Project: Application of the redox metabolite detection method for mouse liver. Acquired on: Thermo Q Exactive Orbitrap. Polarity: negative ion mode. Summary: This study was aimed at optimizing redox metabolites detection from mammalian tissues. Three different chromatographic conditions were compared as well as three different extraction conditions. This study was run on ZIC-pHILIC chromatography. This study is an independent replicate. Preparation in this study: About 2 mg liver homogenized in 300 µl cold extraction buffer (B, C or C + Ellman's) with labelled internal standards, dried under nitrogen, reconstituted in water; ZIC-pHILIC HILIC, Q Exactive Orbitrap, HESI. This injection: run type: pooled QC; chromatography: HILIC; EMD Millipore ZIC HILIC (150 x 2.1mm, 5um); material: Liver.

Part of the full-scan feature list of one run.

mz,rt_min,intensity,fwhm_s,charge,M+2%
260.929,2.89,2.2e4,9,-,-
163.076,2.89,2.0e4,33,-,-
260.880,2.89,1.9e4,6,-,-
298.943,2.89,1.8e4,6,-,-
204.913,2.91,1.1e5,62,-,-
297.098,2.91,3.3e4,9,-,-
183.103,2.91,2.9e4,60,-,-
848.603,2.91,2.0e4,11,-,-
251.096,2.91,1.9e4,9,-,-
144.030,2.94,3.4e4,18,-,-
141.019,2.94,2.7e4,41,-,-
212.002,2.94,2.4e4,21,-,-
213.015,2.94,1.8e4,12,-,-
190.054,2.96,6.7e4,15,-,-
228.010,2.96,4.5e4,10,-,-
296.617,2.96,4.1e4,26,2,-
320.896,2.96,3.6e4,44,-,-
294.904,2.96,3.0e4,6,-,-
163.908,2.96,2.7e4,17,-,-
191.108,2.96,2.6e4,32,-,-
145.087,2.96,2.0e4,33,-,-
77.970,2.96,1.9e4,24,-,-
122.968,2.99,8.8e4,65,-,-
150.002,2.99,7.2e4,71,-,-
188.093,2.99,4.8e4,23,-,-
160.062,2.99,3.8e4,29,-,-
114.020,2.99,2.8e4,17,-,-
167.038,2.99,2.6e4,21,-,-
105.056,2.99,2.2e4,54,-,-
763.517,2.99,2.2e4,11,-,-
275.169,2.99,2.1e4,9,-,-
227.129,2.99,2.0e4,15,-,-
360.888,2.99,1.8e4,27,-,-
280.207,2.99,1.8e4,18,-,-
154.943,3.01,6.8e4,20,-,-
232.925,3.01,4.5e4,5,-,-
178.051,3.01,4.3e4,17,-,-
131.035,3.01,4.1e4,30,-,-
107.050,3.01,3.2e4,72,-,-
184.968,3.01,3.1e4,51,-,-
152.035,3.01,3.0e4,71,-,-
322.907,3.01,2.4e4,5,-,-
280.903,3.01,2.2e4,21,-,-
242.176,3.01,2.1e4,14,-,-
130.993,3.01,2.0e4,8,-,-
394.965,3.01,1.8e4,6,-,-
221.155,3.01,1.8e4,12,-,-
198.954,3.04,6.1e4,81,-,-
206.950,3.04,6.0e4,60,-,-
93.019,3.04,4.4e4,36,-,-
138.942,3.04,4.0e4,62,-,-
792.544,3.04,2.1e4,8,-,-
170.082,3.04,2.0e4,27,-,-
224.978,3.04,1.8e4,15,-,-
123.902,3.06,7.3e4,29,-,-
162.960,3.06,5.6e4,29,-,-
130.931,3.06,5.0e4,23,-,-
116.934,3.06,5.0e4,20,-,-
258.921,3.06,4.6e4,54,-,-
107.934,3.06,4.4e4,21,-,-
174.041,3.06,3.2e4,14,-,-
156.941,3.06,3.2e4,20,-,-
133.066,3.06,2.3e4,35,-,-
738.512,3.06,2.0e4,6,-,-
185.009,3.06,2.0e4,6,-,-
105.936,3.09,9.1e4,35,-,-
244.906,3.09,5.7e4,59,-,-
223.985,3.09,4.1e4,9,-,-
132.868,3.09,2.6e4,21,-,-
114.936,3.12,1.1e5,20,-,-
162.960,3.12,5.3e4,6,-,-
298.914,3.12,3.9e4,22,-,-
125.900,3.12,3.2e4,14,-,-
396.948,3.12,3.2e4,20,-,-
182.010,3.12,3.1e4,18,-,-
132.929,3.12,2.7e4,20,-,-
113.097,3.12,2.1e4,6,-,-
192.103,3.12,2.1e4,35,-,-
220.887,3.12,2.0e4,6,-,-
196.867,3.12,1.8e4,8,-,-
151.076,3.14,3.4e4,92,-,-
269.079,3.14,2.8e4,22,-,-
845.579,3.14,2.4e4,14,-,-
212.075,3.14,2.0e4,18,-,-
277.217,3.14,1.9e4,15,-,-
312.914,3.14,1.8e4,17,-,-
458.909,3.16,1.2e5,23,1,20
228.932,3.17,9.3e4,53,-,-
140.978,3.17,7.8e4,63,-,-
221.182,3.17,3.4e4,5,-,-
154.963,3.19,1.7e5,6,-,-
117.056,3.19,1.3e5,21,-,-
307.960,3.19,1.1e5,42,1,-
125.024,3.19,3.0e4,45,-,-
100.040,3.19,2.7e4,53,-,-
141.019,3.19,2.5e4,12,-,-
197.155,3.19,2.5e4,14,-,-
367.971,3.19,2.4e4,9,-,-
114.020,3.19,2.3e4,18,-,-
74.025,3.19,2.3e4,14,-,-
262.974,3.19,2.2e4,11,-,-
156.943,3.19,2.1e4,27,-,-
327.072,3.19,1.9e4,11,-,-
240.059,3.19,1.8e4,5,-,-
215.020,3.22,7.7e4,15,-,-
109.041,3.22,3.2e4,54,-,-
260.880,3.22,2.4e4,9,-,-
188.028,3.22,2.4e4,6,-,-
284.956,3.22,2.3e4,15,-,-
213.143,3.22,2.3e4,11,-,-
112.999,3.22,2.1e4,27,-,-
252.073,3.22,1.9e4,14,-,-
80.012,3.22,1.8e4,12,-,-
156.952,3.22,1.8e4,17,-,-
365.975,3.24,1.6e5,14,1,-
180.988,3.24,1.4e5,77,-,-
172.958,3.24,1.3e5,75,-,-
96.977,3.24,1.0e5,53,-,-
122.044,3.24,4.6e4,14,-,-
188.939,3.27,1.1e5,59,-,-
194.906,3.27,8.3e4,17,-,-
162.960,3.27,6.0e4,15,-,-
144.976,3.27,2.5e4,38,-,-
152.983,3.27,2.5e4,12,-,-
464.991,3.27,2.1e4,12,-,-
339.327,3.27,1.8e4,18,-,-
412.956,3.29,2.8e4,9,-,-
319.970,3.29,7.5e4,15,-,-
274.984,3.29,4.3e4,13,-,-
96.009,3.29,3.0e4,63,-,-
232.925,3.29,2.4e4,14,-,-
141.056,3.29,2.0e4,11,-,-
111.020,3.32,3.5e4,81,-,-
404.193,3.32,3.4e4,17,-,-
154.015,3.32,2.5e4,8,-,-
276.932,3.32,2.4e4,36,-,-
97.029,3.32,2.3e4,26,-,-
191.108,3.32,2.2e4,8,-,-
468.953,3.32,2.1e4,9,-,-
228.013,3.32,2.1e4,11,-,-
221.118,3.32,2.0e4,6,-,-
133.066,3.32,1.9e4,11,-,-
446.971,3.34,1.7e5,24,1,10
448.919,3.34,1.4e5,13,-,-
124.991,3.34,4.6e4,11,-,-
170.010,3.34,3.9e4,14,-,-
93.019,3.34,3.5e4,11,-,-
165.997,3.34,3.4e4,68,-,-
145.070,3.34,2.8e4,17,-,-
151.051,3.34,2.8e4,14,-,-
125.061,3.34,2.8e4,35,-,-
201.113,3.34,2.5e4,77,-,-
83.014,3.34,2.5e4,11,-,-
375.940,3.34,2.3e4,10,-,-
504.886,3.34,2.0e4,9,-,-
183.968,3.34,2.0e4,12,-,-
322.907,3.36,3.1e4,8,-,-
554.884,3.36,3.1e4,9,-,-
147.020,3.37,1.1e5,53,-,-
156.959,3.37,7.2e4,9,-,-
230.947,3.37,5.1e4,15,-,-
184.070,3.37,4.3e4,15,-,-
426.914,3.37,3.4e4,6,-,-
175.025,3.37,3.1e4,59,-,-
156.943,3.37,2.8e4,11,-,-
404.930,3.37,2.8e4,13,-,-
115.004,3.37,2.5e4,23,-,-
488.912,3.39,5.2e4,14,1,-
136.004,3.39,7.9e4,14,-,-
289.954,3.39,6.4e4,18,-,-
291.957,3.39,5.7e4,12,-,-
464.893,3.39,3.1e4,11,-,-
179.056,3.39,3.1e4,15,-,-
187.061,3.39,2.5e4,11,-,-
267.144,3.39,1.9e4,8,-,-
142.963,3.42,8.0e4,18,-,-
382.948,3.42,7.8e4,16,-,-
293.968,3.42,5.3e4,14,-,-
248.079,3.42,5.2e4,17,-,-
426.961,3.42,3.6e4,5,-,-
170.958,3.42,3.4e4,12,-,-
449.922,3.42,3.2e4,8,-,-
224.978,3.42,2.7e4,14,-,-
211.134,3.42,2.4e4,38,-,-
450.915,3.42,2.0e4,8,-,-
294.960,3.44,5.1e4,12,-,-
156.959,3.44,8.5e4,7,-,-
139.077,3.44,4.1e4,18,-,-
268.046,3.44,3.5e4,12,-,-
122.033,3.44,3.4e4,53,-,-
92.014,3.44,2.3e4,11,-,-
233.191,3.44,2.2e4,8,-,-
430.928,3.46,5.1e4,11,-,-
526.862,3.46,3.1e4,6,-,-
261.959,3.46,2.6e4,12,-,-
456.940,3.47,1.5e5,9,1,-
522.911,3.47,5.3e4,9,-,-
472.913,3.47,4.8e4,9,-,-
618.956,3.47,4.5e4,9,-,-
142.051,3.47,4.3e4,14,-,-
159.103,3.47,2.4e4,15,-,-
235.134,3.47,2.0e4,3,-,-
418.942,3.49,3.9e4,12,-,-
822.914,3.49,1.1e5,7,1,-
844.897,3.49,6.3e4,7,-,-
856.888,3.49,5.5e4,4,-,-
122.003,3.49,5.0e4,59,-,-
128.964,3.49,3.6e4,12,-,-
335.135,3.49,3.2e4,4,-,-
229.980,3.49,2.7e4,7,-,-
262.153,3.49,2.3e4,5,-,-
381.232,3.49,2.0e4,3,-,-
155.966,3.52,6.5e4,13,-,-
159.066,3.52,3.4e4,17,-,-
249.171,3.52,2.4e4,4,-,-
417.951,3.54,1.2e5,15,-,-
123.009,3.54,6.8e4,20,-,-
82.996,3.54,6.2e4,18,-,-
307.002,3.54,4.3e4,6,-,-
472.942,3.54,3.1e4,3,-,-
707.144,3.57,1.1e5,7,-,-
495.893,3.57,1.0e5,6,-,-
395.015,3.57,8.5e4,9,-,-
283.256,3.57,6.0e4,4,-,-
78.905,3.57,4.4e4,6,-,-
117.019,3.59,1.5e5,212,-,-
258.008,3.59,1.0e5,7,-,-
394.878,3.59,7.2e4,9,-,-
371.066,3.59,6.6e4,7,-,-
305.978,3.59,5.7e4,6,-,-
461.982,3.59,5.5e4,6,-,-
229.015,3.59,5.3e4,4,-,-
235.121,3.62,1.1e5,6,-,-
260.969,3.62,9.7e4,6,-,-
689.155,3.62,7.6e4,18,-,-
312.173,3.64,1.1e5,7,-,-
286.971,3.64,1.0e5,3,-,-
257.868,3.64,9.6e4,3,-,-
662.125,3.64,7.5e4,9,-,-
233.977,3.66,1.4e5,3,-,-
322.988,3.66,1.0e5,3,-,-
693.128,3.66,9.6e4,4,-,-
197.977,3.69,1.5e5,7,-,-
828.896,3.71,1.5e5,10,-,-
168.082,3.71,1.4e5,7,-,-
372.957,3.74,1.3e5,4,-,-
432.921,3.74,1.1e5,20,-,-
305.978,3.76,1.6e5,15,-,-
343.967,3.76,1.6e5,6,-,-
258.998,3.78,9.7e4,6,-,-
286.971,3.79,1.5e5,7,-,-
284.268,3.79,1.3e5,6,-,-
140.990,3.81,1.6e5,13,-,-
261.511,3.86,1.3e5,22,-,-
278.983,3.86,1.3e5,4,-,-
353.974,3.88,1.6e5,11,-,-
372.957,3.91,1.7e5,6,-,-
689.155,3.93,9.1e4,18,-,-
257.943,3.93,1.7e5,9,-,-
345.001,3.93,1.6e5,3,-,-
229.975,3.93,1.6e5,5,-,-
233.977,3.96,1.2e5,5,-,-
417.951,3.98,1.8e5,3,-,-
82.996,3.98,1.5e5,6,-,-
258.091,3.98,1.5e5,7,-,-
264.161,3.98,1.4e5,5,-,-
267.233,3.98,1.4e5,8,-,-
228.205,3.98,1.3e5,9,-,-
395.172,3.98,1.3e5,6,-,-
662.125,3.98,7.9e4,7,-,-
350.964,4.01,9.2e4,3,-,-
241.974,4.01,8.4e4,3,-,-
280.236,4.01,7.7e4,6,-,-
177.092,4.03,1.5e5,148,-,-
254.221,4.03,9.1e4,95,-,-
227.071,4.03,7.6e4,8,-,-
261.990,4.03,7.2e4,3,-,-
278.983,4.03,6.4e4,3,-,-
261.150,4.06,1.1e5,213,-,-
242.221,4.06,6.8e4,100,-,-
305.978,4.06,4.8e4,6,-,-
693.129,4.06,4.5e4,9,-,-
257.955,4.06,4.0e4,6,-,-
235.170,4.08,1.2e5,86,-,-
432.921,4.08,1.0e5,21,-,-
135.945,4.08,7.1e4,71,-,-
225.186,4.08,6.8e4,4,-,-
160.062,4.08,6.4e4,12,-,-
371.066,4.08,5.9e4,9,-,-
243.985,4.08,5.8e4,5,-,-
257.240,4.08,4.4e4,18,-,-
461.983,4.08,4.3e4,5,-,-
472.942,4.08,4.2e4,6,-,-
395.181,4.08,4.0e4,6,-,-
533.940,4.08,3.6e4,4,-,-
345.088,4.08,2.9e4,4,-,-
395.941,4.10,6.3e4,6,-,-
481.973,4.10,3.9e4,6,-,-
532.946,4.10,3.6e4,7,-,-
834.905,4.11,1.8e5,16,-,-
103.004,4.11,1.0e5,12,-,-
340.204,4.11,7.3e4,86,-,-
188.093,4.11,6.3e4,7,-,-
270.252,4.11,5.4e4,8,-,-
707.144,4.13,8.6e4,14,1,-
394.923,4.13,8.3e4,4,-,-
249.149,4.13,7.8e4,47,-,-
135.045,4.13,7.0e4,59,-,-
418.942,4.13,6.7e4,16,-,-
120.999,4.13,5.9e4,12,-,-
266.151,4.13,5.4e4,70,-,-
313.165,4.13,3.9e4,6,-,-
309.280,4.13,3.8e4,11,-,-
690.158,4.13,2.9e4,3,-,-
259.963,4.13,2.7e4,4,-,-
399.960,4.13,2.4e4,6,-,-
820.574,4.16,4.0e4,17,-,-
173.082,4.16,3.1e4,15,-,-
143.035,4.16,2.9e4,15,-,-
262.153,4.16,2.8e4,11,-,-
298.156,4.16,2.6e4,7,-,-
277.144,4.16,2.5e4,10,-,-
235.134,4.16,2.1e4,5,-,-
344.970,4.16,2.0e4,17,-,-
307.264,4.16,1.9e4,3,-,-
179.989,4.18,8.5e4,125,-,-
257.963,4.18,6.2e4,3,-,-
113.061,4.18,3.9e4,167,-,-
97.030,4.18,3.9e4,6,-,-
850.881,4.18,3.5e4,6,-,-
585.980,4.18,2.5e4,11,-,-
457.943,4.18,2.5e4,12,-,-
227.129,4.18,2.5e4,8,-,-
159.103,4.18,2.4e4,8,-,-
133.066,4.18,2.4e4,11,-,-
297.281,4.18,2.0e4,6,-,-
459.327,4.21,7.0e4,110,-,-
185.009,4.21,4.8e4,18,-,-
305.212,4.21,4.4e4,47,-,-
321.211,4.21,3.3e4,5,-,-
857.892,4.21,2.9e4,9,-,-
249.063,4.21,2.8e4,8,-,-
576.918,4.21,2.4e4,11,-,-
72.993,4.21,2.4e4,15,-,-
229.980,4.21,2.1e4,5,-,-
395.176,4.21,1.9e4,8,-,-
305.249,4.21,1.9e4,6,-,-
394.759,4.21,1.8e4,5,-,-
117.019,4.23,1.8e5,238,-,-
183.968,4.23,3.4e4,27,-,-
100.040,4.23,2.7e4,48,-,-
127.040,4.23,2.6e4,17,-,-
458.935,4.23,2.4e4,5,-,-
291.160,4.23,1.8e4,6,-,-
456.940,4.25,1.8e5,27,-,-
426.937,4.25,1.5e5,15,1,16
506.949,4.25,6.4e4,18,-,-
461.982,4.25,2.8e4,5,-,-
395.995,4.25,2.6e4,6,-,-
584.978,4.26,8.7e4,15,-,-
522.911,4.26,7.7e4,26,1,-
395.008,4.26,4.9e4,3,-,-
367.358,4.26,4.9e4,5,-,-
472.913,4.26,4.7e4,21,-,-
125.024,4.26,4.3e4,12,-,-
154.943,4.26,3.8e4,18,-,-
107.934,4.26,3.7e4,8,-,-
169.098,4.26,3.7e4,21,-,-
251.096,4.26,2.7e4,5,-,-
136.974,4.26,2.6e4,14,-,-
819.564,4.26,2.5e4,12,-,-
165.997,4.26,2.5e4,8,-,-
154.947,4.26,2.5e4,8,-,-
153.092,4.26,2.4e4,24,-,-
236.097,4.26,2.3e4,4,-,-
105.056,4.26,2.0e4,8,-,-
395.053,4.26,2.0e4,5,-,-
856.889,4.28,5.6e4,17,-,-
254.698,4.28,3.2e4,6,-,-
538.885,4.28,2.7e4,21,-,-
162.961,4.28,2.7e4,8,-,-
125.061,4.28,2.7e4,11,-,-
201.113,4.28,2.4e4,6,-,-
339.327,4.28,2.3e4,9,-,-
138.942,4.28,2.0e4,17,-,-
200.174,4.31,1.0e5,175,-,-
110.976,4.31,5.7e4,15,-,-
189.004,4.31,2.8e4,9,-,-
213.143,4.31,2.7e4,21,-,-
166.023,4.31,1.9e4,6,-,-
284.268,4.33,1.0e5,136,-,-
145.123,4.33,5.5e4,80,-,-
93.019,4.33,4.1e4,8,-,-
157.051,4.33,2.5e4,11,-,-
312.172,4.36,1.1e5,89,1,-
257.970,4.36,4.0e4,3,-,-
151.077,4.36,3.1e4,84,-,-
454.318,4.36,2.6e4,44,-,-
562.905,4.36,2.3e4,18,-,-
490.412,4.36,2.3e4,17,-,-
